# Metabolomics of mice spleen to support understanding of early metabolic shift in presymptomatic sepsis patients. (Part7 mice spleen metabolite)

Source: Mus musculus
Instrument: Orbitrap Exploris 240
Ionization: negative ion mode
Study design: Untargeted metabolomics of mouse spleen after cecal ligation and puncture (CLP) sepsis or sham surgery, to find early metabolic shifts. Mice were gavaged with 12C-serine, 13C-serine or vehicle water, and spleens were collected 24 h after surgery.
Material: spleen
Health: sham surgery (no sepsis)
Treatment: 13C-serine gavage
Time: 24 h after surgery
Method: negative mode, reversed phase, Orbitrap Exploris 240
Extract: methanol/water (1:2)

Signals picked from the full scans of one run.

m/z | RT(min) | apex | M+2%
164.072 | 6.19 | 6.6e4 | -
378.036 | 6.19 | 6.5e4 | -
362.978 | 6.19 | 6.4e4 | -
554.147 | 6.20 | 5.7e5 | -
590.124 | 6.20 | 5.4e5 | -
354.008 | 6.20 | 4.4e5 | -
399.189 | 6.20 | 4.0e5 | -
584.158 | 6.20 | 3.9e5 | -
370.002 | 6.20 | 3.6e5 | 33
335.034 | 6.20 | 3.5e5 | 18
365.044 | 6.20 | 3.2e5 | -
620.134 | 6.20 | 2.4e5 | -
325.005 | 6.20 | 2.0e5 | -
355.015 | 6.20 | 2.0e5 | -
333.107 | 6.20 | 1.9e5 | -
524.136 | 6.20 | 1.7e5 | -
359.974 | 6.20 | 1.7e5 | -
389.984 | 6.20 | 1.5e5 | -
484.197 | 6.20 | 1.5e5 | -
360.981 | 6.20 | 1.3e5 | -
361.971 | 6.20 | 1.3e5 | -
356.004 | 6.20 | 1.3e5 | -
360.042 | 6.20 | 1.2e5 | -
889.443 | 6.20 | 1.1e5 | -
391.981 | 6.20 | 1.0e5 | -
480.964 | 6.20 | 9.8e4 | -
390.992 | 6.20 | 9.8e4 | -
334.026 | 6.20 | 8.9e4 | -
367.044 | 6.20 | 8.5e4 | -
328.115 | 6.20 | 7.6e4 | -
538.235 | 6.20 | 7.3e4 | -
410.042 | 6.20 | 6.7e4 | -
971.502 | 6.20 | 6.7e4 | -
319.039 | 6.20 | 6.5e4 | -
392.989 | 6.20 | 6.5e4 | -
403.021 | 6.20 | 6.2e4 | -
493.267 | 6.20 | 6.0e4 | -
392.183 | 6.21 | 2.9e5 | -
259.130 | 6.21 | 2.9e5 | -
691.817 | 6.21 | 2.6e5 | -
538.289 | 6.21 | 2.3e5 | -
436.197 | 6.21 | 2.1e5 | 28
514.214 | 6.21 | 2.0e5 | -
386.154 | 6.21 | 2.0e5 | -
316.152 | 6.21 | 1.7e5 | -
511.216 | 6.21 | 1.1e5 | -
562.214 | 6.21 | 1.1e5 | -
400.220 | 6.21 | 1.1e5 | -
747.369 | 6.21 | 9.4e4 | -
568.300 | 6.21 | 7.1e4 | -
433.032 | 6.21 | 6.3e4 | -
656.299 | 6.22 | 4.0e5 | -
798.917 | 6.22 | 2.4e5 | -
330.167 | 6.22 | 1.4e5 | -
274.986 | 6.22 | 7.4e4 | -
319.984 | 6.22 | 7.3e4 | -
225.897 | 6.23 | 3.4e5 | -
135.902 | 6.23 | 3.2e5 | -
180.900 | 6.23 | 2.1e5 | -
416.165 | 6.23 | 1.8e5 | -
302.172 | 6.23 | 1.6e5 | -
501.218 | 6.23 | 1.2e5 | -
338.149 | 6.23 | 1.2e5 | -
229.874 | 6.23 | 1.0e5 | -
373.209 | 6.23 | 8.9e4 | -
127.870 | 6.23 | 8.2e4 | -
217.866 | 6.23 | 7.8e4 | -
423.202 | 6.23 | 7.3e4 | -
182.897 | 6.23 | 7.0e4 | -
406.050 | 6.25 | 2.6e5 | -
136.910 | 6.25 | 2.3e5 | -
498.341 | 6.25 | 1.6e5 | -
396.021 | 6.25 | 1.4e5 | -
322.118 | 6.25 | 1.3e5 | -
400.134 | 6.25 | 1.2e5 | -
375.121 | 6.25 | 1.2e5 | -
322.141 | 6.25 | 1.2e5 | -
553.372 | 6.25 | 8.8e4 | -
444.196 | 6.26 | 4.8e5 | -
366.180 | 6.26 | 4.4e5 | 31
612.782 | 6.26 | 2.6e5 | -
341.183 | 6.26 | 2.4e5 | -
389.183 | 6.26 | 2.1e5 | -
312.193 | 6.26 | 1.6e5 | -
315.096 | 6.26 | 1.4e5 | -
376.209 | 6.26 | 1.3e5 | -
407.107 | 6.26 | 1.2e5 | -
460.191 | 6.26 | 1.1e5 | -
275.104 | 6.26 | 1.0e5 | -
393.200 | 6.26 | 1.0e5 | -
382.175 | 6.26 | 9.5e4 | -
553.300 | 6.26 | 7.3e4 | -
538.300 | 6.27 | 3.6e5 | -
814.349 | 6.27 | 1.9e5 | -
805.926 | 6.27 | 9.1e4 | -
458.299 | 6.27 | 7.6e4 | -
429.236 | 6.27 | 6.2e4 | -
164.072 | 6.28 | 3.4e5 | -
301.081 | 6.28 | 2.5e5 | -
525.268 | 6.28 | 2.0e5 | -
378.016 | 6.28 | 1.6e5 | -
463.220 | 6.28 | 1.3e5 | -
323.125 | 6.28 | 1.3e5 | -
158.082 | 6.28 | 9.8e4 | -
348.157 | 6.28 | 6.7e4 | -
314.172 | 6.28 | 6.3e4 | -
372.214 | 6.29 | 2.3e5 | -
358.198 | 6.29 | 2.3e5 | -
414.186 | 6.29 | 2.0e5 | -
379.024 | 6.29 | 1.8e5 | -
387.139 | 6.29 | 1.5e5 | -
605.295 | 6.29 | 1.5e5 | -
820.433 | 6.29 | 1.0e5 | -
332.164 | 6.29 | 8.8e4 | -
241.119 | 6.29 | 6.8e4 | -
300.193 | 6.30 | 4.5e5 | -
503.309 | 6.30 | 2.0e5 | -
336.170 | 6.30 | 1.6e5 | -
464.227 | 6.30 | 1.1e5 | -
542.244 | 6.30 | 9.2e4 | -
311.943 | 6.30 | 8.0e4 | -
356.018 | 6.31 | 3.0e5 | -
346.198 | 6.31 | 2.8e5 | -
362.054 | 6.31 | 1.2e5 | -
556.299 | 6.31 | 1.1e5 | -
442.066 | 6.31 | 8.9e4 | -
297.143 | 6.32 | 5.7e5 | -
512.231 | 6.32 | 5.6e5 | -
481.301 | 6.32 | 5.6e5 | -
230.153 | 6.32 | 5.3e5 | -
354.021 | 6.32 | 4.8e5 | -
319.052 | 6.32 | 4.6e5 | 31
185.166 | 6.32 | 3.9e5 | -
370.084 | 6.32 | 3.0e5 | 77
515.239 | 6.32 | 2.7e5 | -
355.028 | 6.32 | 2.7e5 | 67
536.309 | 6.32 | 2.6e5 | -
475.011 | 6.32 | 2.6e5 | -
328.073 | 6.32 | 2.6e5 | -
556.241 | 6.32 | 2.4e5 | -
345.125 | 6.32 | 2.4e5 | -
397.068 | 6.32 | 2.1e5 | -
274.120 | 6.32 | 2.0e5 | -
265.133 | 6.32 | 2.0e5 | -
546.212 | 6.32 | 1.8e5 | -
571.214 | 6.32 | 1.8e5 | -
454.303 | 6.32 | 1.6e5 | -
298.177 | 6.32 | 1.4e5 | -
529.282 | 6.32 | 1.4e5 | -
352.151 | 6.32 | 1.3e5 | -
415.220 | 6.32 | 1.3e5 | -
359.114 | 6.32 | 1.2e5 | -
626.224 | 6.32 | 1.2e5 | -
314.134 | 6.32 | 1.2e5 | -
741.402 | 6.32 | 1.2e5 | -
358.084 | 6.32 | 1.2e5 | -
342.122 | 6.32 | 1.1e5 | -
517.235 | 6.32 | 1.1e5 | -
255.152 | 6.32 | 9.0e4 | -
407.193 | 6.32 | 8.7e4 | -
465.055 | 6.32 | 8.3e4 | -
487.012 | 6.32 | 7.9e4 | -
342.058 | 6.32 | 7.8e4 | -
306.146 | 6.32 | 7.1e4 | -
312.079 | 6.32 | 7.0e4 | -
689.399 | 6.32 | 6.8e4 | -
357.214 | 6.32 | 6.7e4 | -
287.114 | 6.32 | 6.7e4 | -
348.055 | 6.32 | 6.1e4 | -
130.088 | 6.32 | 6.0e4 | -
314.209 | 6.33 | 5.0e5 | -
378.203 | 6.33 | 4.6e5 | -
523.314 | 6.33 | 3.6e5 | -
544.372 | 6.33 | 3.0e5 | -
576.226 | 6.33 | 3.0e5 | -
365.130 | 6.33 | 2.3e5 | -
727.836 | 6.33 | 1.3e5 | -
318.044 | 6.33 | 1.0e5 | -
333.077 | 6.33 | 1.0e5 | -
378.035 | 6.33 | 8.5e4 | -
480.207 | 6.33 | 6.9e4 | -
542.998 | 6.33 | 6.4e4 | -
267.081 | 6.34 | 5.5e5 | -
859.444 | 6.34 | 1.4e5 | -
359.172 | 6.34 | 1.0e5 | -
428.201 | 6.34 | 9.3e4 | -
387.056 | 6.34 | 9.0e4 | -
438.073 | 6.34 | 8.2e4 | -
377.027 | 6.34 | 6.9e4 | -
834.903 | 6.34 | 6.2e4 | -
165.019 | 6.36 | 3.5e5 | -
691.817 | 6.36 | 3.4e5 | -
444.197 | 6.36 | 1.8e5 | -
121.029 | 6.36 | 1.4e5 | -
366.181 | 6.36 | 1.4e5 | -
380.183 | 6.36 | 1.1e5 | -
383.230 | 6.36 | 7.4e4 | -
197.902 | 6.36 | 6.9e4 | -
102.949 | 6.37 | 3.2e5 | -
505.192 | 6.37 | 2.4e5 | -
427.176 | 6.37 | 1.6e5 | -
493.303 | 6.37 | 1.5e5 | -
239.903 | 6.37 | 1.4e5 | -
454.195 | 6.37 | 1.0e5 | -
257.913 | 6.37 | 6.7e4 | -
626.320 | 6.37 | 6.0e4 | -
408.063 | 6.38 | 4.7e5 | -
260.104 | 6.38 | 3.2e5 | -
398.034 | 6.38 | 3.0e5 | -
259.130 | 6.38 | 2.2e5 | -
527.287 | 6.38 | 1.5e5 | -
388.005 | 6.38 | 1.3e5 | -
595.271 | 6.38 | 1.3e5 | -
485.223 | 6.38 | 1.0e5 | -
528.268 | 6.38 | 1.0e5 | -
377.133 | 6.38 | 1.0e5 | -
400.030 | 6.38 | 9.1e4 | -
353.035 | 6.38 | 7.4e4 | -
481.278 | 6.38 | 7.1e4 | -
691.392 | 6.38 | 6.8e4 | -
390.002 | 6.38 | 6.7e4 | -
519.247 | 6.38 | 6.3e4 | -
364.188 | 6.39 | 3.5e5 | -
331.141 | 6.39 | 3.1e5 | -
346.180 | 6.39 | 1.8e5 | -
648.301 | 6.39 | 1.8e5 | -
472.058 | 6.39 | 7.9e4 | -
755.367 | 6.39 | 7.7e4 | -
460.174 | 6.39 | 7.1e4 | -
293.114 | 6.40 | 5.0e5 | -
261.088 | 6.40 | 4.2e5 | -
460.191 | 6.40 | 8.2e4 | -
473.208 | 6.40 | 7.9e4 | -
401.204 | 6.40 | 7.8e4 | -
419.042 | 6.41 | 3.4e5 | -
344.219 | 6.41 | 2.9e5 | -
409.014 | 6.41 | 1.8e5 | -
709.858 | 6.41 | 1.6e5 | -
824.500 | 6.41 | 1.3e5 | -
374.044 | 6.41 | 1.3e5 | -
456.294 | 6.41 | 9.0e4 | -
376.040 | 6.41 | 7.0e4 | -
437.252 | 6.41 | 6.9e4 | -
458.212 | 6.41 | 6.0e4 | -
304.130 | 6.42 | 5.1e5 | -
690.347 | 6.42 | 4.6e5 | -
340.118 | 6.42 | 3.8e5 | -
406.050 | 6.42 | 3.0e5 | -
396.022 | 6.42 | 1.9e5 | -
375.121 | 6.42 | 1.8e5 | -
539.258 | 6.42 | 1.8e5 | -
336.106 | 6.42 | 1.1e5 | -
418.124 | 6.42 | 9.7e4 | -
432.211 | 6.42 | 6.6e4 | -
490.231 | 6.42 | 6.0e4 | -
483.208 | 6.43 | 1.6e5 | -
369.214 | 6.43 | 9.8e4 | -
405.191 | 6.43 | 6.4e4 | -
788.935 | 6.44 | 3.1e5 | -
383.047 | 6.44 | 2.5e5 | -
428.045 | 6.44 | 2.4e5 | 31
361.138 | 6.44 | 2.0e5 | -
300.136 | 6.44 | 1.6e5 | -
715.824 | 6.44 | 1.2e5 | -
315.133 | 6.44 | 1.0e5 | -
778.459 | 6.44 | 1.0e5 | -
461.063 | 6.44 | 8.6e4 | -
357.214 | 6.44 | 7.1e4 | -
555.352 | 6.44 | 6.1e4 | -
438.073 | 6.46 | 3.6e5 | -
761.385 | 6.46 | 2.3e5 | -
393.076 | 6.46 | 2.2e5 | -
444.196 | 6.46 | 1.3e5 | -
334.178 | 6.46 | 1.1e5 | -
666.309 | 6.46 | 7.3e4 | -
235.109 | 6.46 | 6.9e4 | -
539.006 | 6.46 | 6.6e4 | -
314.209 | 6.47 | 5.6e5 | -
470.262 | 6.47 | 5.2e5 | -
330.204 | 6.47 | 3.1e5 | -
428.202 | 6.47 | 2.4e5 | -
213.964 | 6.47 | 1.5e5 | -
419.242 | 6.47 | 9.7e4 | -
378.065 | 6.48 | 4.8e5 | -
368.036 | 6.48 | 1.6e5 | -
427.220 | 6.48 | 1.4e5 | -
343.096 | 6.48 | 1.3e5 | -
357.164 | 6.48 | 1.1e5 | -
333.068 | 6.48 | 9.3e4 | -
311.159 | 6.48 | 8.9e4 | -
731.396 | 6.48 | 6.1e4 | -
342.088 | 6.48 | 6.0e4 | -
576.344 | 6.49 | 2.3e5 | -
368.142 | 6.49 | 1.7e5 | -
395.161 | 6.49 | 1.4e5 | -
400.152 | 6.49 | 9.8e4 | -
550.252 | 6.49 | 7.0e4 | -
431.082 | 6.49 | 6.7e4 | -
370.139 | 6.49 | 6.5e4 | -
396.022 | 6.50 | 4.6e5 | -
375.121 | 6.50 | 4.3e5 | -
594.300 | 6.50 | 2.5e5 | -
505.307 | 6.50 | 2.3e5 | -
456.295 | 6.50 | 2.2e5 | -
427.257 | 6.50 | 1.8e5 | -
398.018 | 6.50 | 1.7e5 | -
385.993 | 6.50 | 1.6e5 | -
387.989 | 6.50 | 1.0e5 | -
533.191 | 6.50 | 9.4e4 | -
329.115 | 6.50 | 8.6e4 | -
419.197 | 6.51 | 3.7e5 | -
371.266 | 6.51 | 2.0e5 | -
624.192 | 6.51 | 1.9e5 | -
790.886 | 6.51 | 1.3e5 | -
507.319 | 6.51 | 1.1e5 | -
348.157 | 6.51 | 9.0e4 | -
271.166 | 6.51 | 8.8e4 | -
616.177 | 6.52 | 5.5e5 | -
626.205 | 6.52 | 5.2e5 | -
286.177 | 6.52 | 4.6e5 | -
318.110 | 6.52 | 4.4e5 | -
385.246 | 6.52 | 4.2e5 | -
499.239 | 6.52 | 4.0e5 | -
649.394 | 6.52 | 3.7e5 | -
331.128 | 6.52 | 3.2e5 | -
307.130 | 6.52 | 3.1e5 | -
388.005 | 6.52 | 2.9e5 | -
580.200 | 6.52 | 2.6e5 | -
353.036 | 6.52 | 2.6e5 | -
399.273 | 6.52 | 2.6e5 | -
421.223 | 6.52 | 2.4e5 | -
596.313 | 6.52 | 2.4e5 | -
389.013 | 6.52 | 2.1e5 | -
390.002 | 6.52 | 1.9e5 | -
399.115 | 6.52 | 1.5e5 | -
448.242 | 6.52 | 1.4e5 | -
362.057 | 6.52 | 1.2e5 | -
379.109 | 6.52 | 1.1e5 | -
406.067 | 6.52 | 1.1e5 | -
391.009 | 6.52 | 9.8e4 | -
421.040 | 6.52 | 8.7e4 | -
300.099 | 6.52 | 8.4e4 | -
396.039 | 6.52 | 7.5e4 | -
392.068 | 6.52 | 7.1e4 | -
476.050 | 6.52 | 7.1e4 | -
423.219 | 6.52 | 7.0e4 | -
367.061 | 6.52 | 6.9e4 | -
257.049 | 6.52 | 6.5e4 | -
400.169 | 6.52 | 6.0e4 | -
412.019 | 6.52 | 6.0e4 | -
363.065 | 6.53 | 4.5e5 | 32
300.193 | 6.53 | 3.7e5 | -
608.367 | 6.53 | 3.3e5 | -
230.997 | 6.53 | 2.8e5 | -
404.068 | 6.53 | 1.6e5 | -
878.118 | 6.53 | 1.3e5 | -
443.251 | 6.53 | 1.3e5 | -
431.053 | 6.53 | 1.3e5 | -
508.996 | 6.53 | 1.3e5 | -
348.118 | 6.53 | 1.0e5 | -
414.186 | 6.53 | 7.9e4 | -
358.198 | 6.53 | 6.2e4 | -
916.460 | 6.54 | 2.6e5 | -
440.035 | 6.54 | 2.4e5 | -
362.172 | 6.54 | 2.3e5 | -
430.006 | 6.54 | 1.3e5 | -
366.146 | 6.54 | 1.1e5 | -
409.105 | 6.54 | 1.1e5 | -
188.093 | 6.54 | 1.0e5 | -
695.302 | 6.54 | 9.1e4 | -
414.236 | 6.54 | 8.8e4 | -
357.146 | 6.54 | 7.9e4 | -
760.427 | 6.54 | 7.2e4 | -
343.198 | 6.55 | 3.4e5 | -
416.144 | 6.57 | 1.7e5 | -
501.218 | 6.57 | 6.5e4 | -
423.202 | 6.57 | 6.1e4 | -
447.074 | 6.58 | 2.3e5 | -
334.178 | 6.58 | 1.7e5 | -
366.180 | 6.58 | 1.4e5 | -
370.138 | 6.58 | 9.4e4 | -
402.076 | 6.58 | 9.1e4 | -
472.058 | 6.59 | 2.2e5 | -
725.409 | 6.59 | 2.1e5 | -
316.188 | 6.59 | 2.0e5 | -
395.123 | 6.59 | 1.8e5 | -
427.060 | 6.59 | 1.7e5 | -
574.383 | 6.59 | 1.3e5 | -
417.031 | 6.59 | 1.2e5 | -
462.029 | 6.59 | 1.2e5 | -
258.146 | 6.59 | 1.1e5 | -
375.171 | 6.59 | 8.7e4 | -
495.047 | 6.59 | 6.4e4 | -
368.036 | 6.60 | 4.7e5 | 50
343.096 | 6.60 | 4.2e5 | 41
357.164 | 6.60 | 3.7e5 | -
311.159 | 6.60 | 3.1e5 | -
456.295 | 6.60 | 2.2e5 | -
333.068 | 6.60 | 2.0e5 | -
372.099 | 6.60 | 1.7e5 | -
